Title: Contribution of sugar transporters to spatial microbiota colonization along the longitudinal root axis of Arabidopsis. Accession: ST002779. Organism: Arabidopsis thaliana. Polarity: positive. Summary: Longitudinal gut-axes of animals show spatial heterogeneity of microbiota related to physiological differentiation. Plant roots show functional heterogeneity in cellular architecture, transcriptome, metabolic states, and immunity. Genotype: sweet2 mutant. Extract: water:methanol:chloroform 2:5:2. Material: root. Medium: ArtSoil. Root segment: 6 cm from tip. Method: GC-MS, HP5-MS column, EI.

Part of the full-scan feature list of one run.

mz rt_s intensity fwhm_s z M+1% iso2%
144.0 329 3.6e3 8 - - -
155.0 331 8.1e3 1 1 16 8
81.0 331 7.3e3 1 - - -
235.1 331 6.6e3 1 1 23 12
96.0 331 2.4e3 2 - - -
89.0 331 5.0e3 3 - - -
161.0 331 3.1e3 1 - - -
117.0 332 1.0e4 2 - - -
128.0 334 8.5e3 1 - - -
83.0 334 2.9e3 2 - - -
85.0 334 2.3e3 2 - - -
84.0 336 3.0e3 7 - - -
207.0 337 8.5e3 3 1 20 14
144.0 337 2.8e3 2 - - -
249.0 338 5.7e3 2 - - -
191.0 338 5.6e3 2 1 21 -
265.0 338 8.9e3 1 1 27 22
192.9 338 2.7e3 2 - - -
250.9 338 2.4e3 1 1 19 -
104.0 340 1.4e4 1 - - -
89.0 340 1.2e4 1 - - -
119.1 340 8.4e3 1 - - -
204.0 340 2.4e3 1 - - -
167.0 344 6.0e3 1 - - -
155.0 344 4.9e3 1 1 17 13
163.0 344 4.4e3 1 1 20 14
220.1 344 4.2e3 1 - - -
137.0 344 3.2e3 1 - - -
212.0 344 2.7e3 1 - - -
274.0 344 2.8e3 1 1 21 13
207.0 344 1.0e4 2 1 22 15
111.0 345 2.1e3 3 - - -
129.0 346 5.4e3 2 - - -
113.0 346 2.8e3 2 - - -
98.1 347 4.3e3 2 - - -
87.0 347 3.4e3 2 - - -
99.1 348 4.7e3 1 - - -
71.1 348 4.5e3 2 - - -
251.0 350 3.3e3 1 - - -
136.0 351 8.6e3 2 1 13 -
150.1 351 5.8e3 2 - - -
151.0 351 3.1e3 2 - - -
86.1 351 7.8e3 2 - - -
160.0 351 6.3e3 2 1 15 6
142.0 351 2.8e3 1 - - -
129.0 352 2.2e3 2 - - -
219.1 352 2.7e3 1 1 26 -
115.0 352 2.6e3 2 - - -
120.0 356 2.5e3 2 - - -
197.0 356 3.1e3 1 1 16 -
83.0 356 2.9e3 1 - - -
241.0 356 2.7e3 1 - - -
138.0 356 2.4e3 2 - - -
122.0 356 1.7e4 1 1 11 -
136.0 356 1.1e4 2 - - -
97.0 356 5.4e3 2 - - -
137.0 356 4.5e3 1 - - -
67.0 356 2.6e3 2 - - -
95.0 356 2.6e3 2 - - -
92.0 356 2.4e3 2 - - -
98.0 356 2.1e3 2 - - -
181.0 356 6.4e3 2 1 11 -
112.0 356 3.2e3 2 - - -
211.0 357 3.6e3 2 1 10 -
146.1 357 3.5e3 7 - - -
193.0 358 1.4e4 1 1 18 10
133.0 358 1.2e4 2 - - -
263.0 358 8.8e3 1 - - -
176.9 358 7.6e3 1 1 20 -
117.0 358 5.1e3 2 - - -
119.0 358 4.4e3 2 - - -
87.0 358 3.8e3 3 - - -
249.0 358 3.6e3 1 1 28 16
248.0 358 3.3e3 1 - - -
264.0 358 3.0e3 1 - - -
139.9 358 2.9e3 2 - - -
162.9 358 2.5e3 1 - - -
178.9 358 2.4e3 1 - - -
145.0 358 2.1e3 1 - - -
189.0 358 1.1e4 1 1 21 -
247.0 358 1.1e4 1 - - -
265.0 358 7.5e3 1 1 27 18
205.0 358 4.1e3 1 - - -
203.0 358 3.8e3 1 - - -
95.9 358 3.1e3 3 - - -
175.0 358 3.0e3 1 - - -
140.0 358 2.5e3 2 - - -
85.0 358 2.4e3 2 - - -
154.0 359 9.9e3 1 - - -
155.0 359 2.2e3 2 - - -
171.1 359 4.1e3 1 1 16 -
113.1 359 3.5e3 2 - - -
115.0 359 3.3e3 3 - - -
229.0 363 2.4e3 1 - - -
174.0 365 1.1e4 1 1 14 8
89.0 365 3.2e3 2 - - -
115.0 365 2.9e3 2 - - -
228.0 365 4.9e3 2 - - -
146.1 365 3.2e3 5 - - -
97.0 366 4.9e3 1 - - -
128.1 366 4.4e3 2 - - -
151.0 368 1.4e4 1 1 15 8
166.1 368 4.0e3 2 1 18 -
85.0 368 2.1e3 6 - - -
174.1 369 7.2e3 2 - - -
175.0 369 2.6e3 2 - - -
279.1 370 1.9e4 1 1 31 20
133.0 370 9.8e3 2 - - -
189.0 370 9.6e3 2 1 23 -
247.0 370 8.4e3 1 - - -
176.9 370 5.6e3 1 - - -
140.0 370 4.3e3 1 - - -
119.0 370 3.9e3 2 - - -
205.0 370 3.3e3 1 - - -
211.0 370 2.9e3 1 1 17 -
248.0 370 2.7e3 1 - - -
203.0 370 2.6e3 1 - - -
248.9 370 2.5e3 2 1 27 18
162.9 370 2.5e3 1 1 17 -
299.1 370 2.1e3 1 1 18 -
193.0 370 1.1e4 1 1 20 12
263.0 370 7.5e3 1 1 25 -
265.0 370 5.7e3 1 1 30 19
145.0 370 2.5e3 2 - - -
96.0 370 2.4e3 2 - - -
124.0 370 2.2e3 1 - - -
187.0 370 3.1e3 1 - - -
104.0 370 2.8e3 2 - - -
66.9 372 3.1e3 2 - - -
133.0 373 1.8e4 1 - - -
88.0 373 1.2e4 1 - - -
101.0 373 5.6e3 1 - - -
115.0 373 4.2e3 2 - - -
175.0 373 2.3e3 1 - - -
102.0 373 4.7e3 1 - - -
129.0 373 4.4e3 2 - - -
87.0 373 3.9e3 2 - - -
203.0 373 2.5e3 1 - - -
146.1 374 3.7e3 7 - - -
285.0 376 4.1e3 1 1 24 10
174.0 376 7.8e3 1 - - -
221.0 377 4.5e3 2 1 26 12
197.0 377 2.7e3 1 1 21 -
251.0 377 2.2e3 1 1 21 -
117.0 378 1.2e4 2 - - -
132.0 378 6.3e3 2 - - -
129.0 378 3.9e3 2 - - -
145.0 378 2.4e3 1 - - -
66.0 382 1.4e4 2 - - -
150.0 382 2.1e3 2 - - -
177.1 382 1.8e4 1 1 23 11
205.1 382 1.5e4 1 1 20 -
133.0 382 1.1e4 2 - - -
161.1 382 7.0e3 1 - - -
81.0 382 3.4e3 2 - - -
207.0 383 9.7e3 2 1 24 22
281.1 383 3.6e3 1 1 24 19
193.0 383 2.4e3 2 1 19 18
237.0 383 2.3e3 1 - - -
173.1 386 3.7e3 1 1 14 -
129.0 387 3.6e3 3 - - -
201.1 387 1.1e4 1 1 16 7
160.1 387 5.6e3 1 1 17 9
117.0 387 5.5e3 2 - - -
98.1 387 3.9e3 2 - - -
83.1 387 3.5e3 1 - - -
144.0 387 3.1e3 2 - - -
145.1 387 6.5e3 1 - - -
174.0 390 2.5e3 1 1 22 15
154.0 390 1.2e4 1 1 15 27
146.1 390 5.4e3 4 - - -
170.0 391 5.1e3 1 1 15 -
120.0 391 2.3e3 2 - - -
217.1 391 9.2e3 1 1 27 14
102.0 391 2.8e3 2 - - -
117.0 394 5.0e3 2 - - -
173.0 394 3.9e3 1 - - -
154.0 394 1.6e4 1 - - -
155.0 394 4.1e3 1 - - -
311.1 394 2.7e3 1 1 28 23
198.0 397 2.9e3 1 - - -
109.1 397 4.3e3 2 - - -
111.1 397 4.0e3 2 - - -
146.1 397 3.3e3 4 - - -
67.0 397 2.4e3 2 - - -
83.1 397 1.5e4 1 1 13 12
117.0 397 9.7e3 2 - - -
145.0 397 9.6e3 1 - - -
159.0 397 8.5e3 2 - - -
129.0 397 7.1e3 1 - - -
115.1 397 6.0e3 2 - - -
143.0 397 5.6e3 2 - - -
160.1 397 4.5e3 1 - - -
173.0 397 3.2e3 1 - - -
113.1 397 6.9e3 2 1 15 -
89.0 397 2.3e3 2 - - -
71.0 398 2.8e3 3 - - -
151.0 400 1.2e4 1 - - -
152.0 400 4.8e3 1 - - -
274.0 400 4.3e3 1 1 17 -
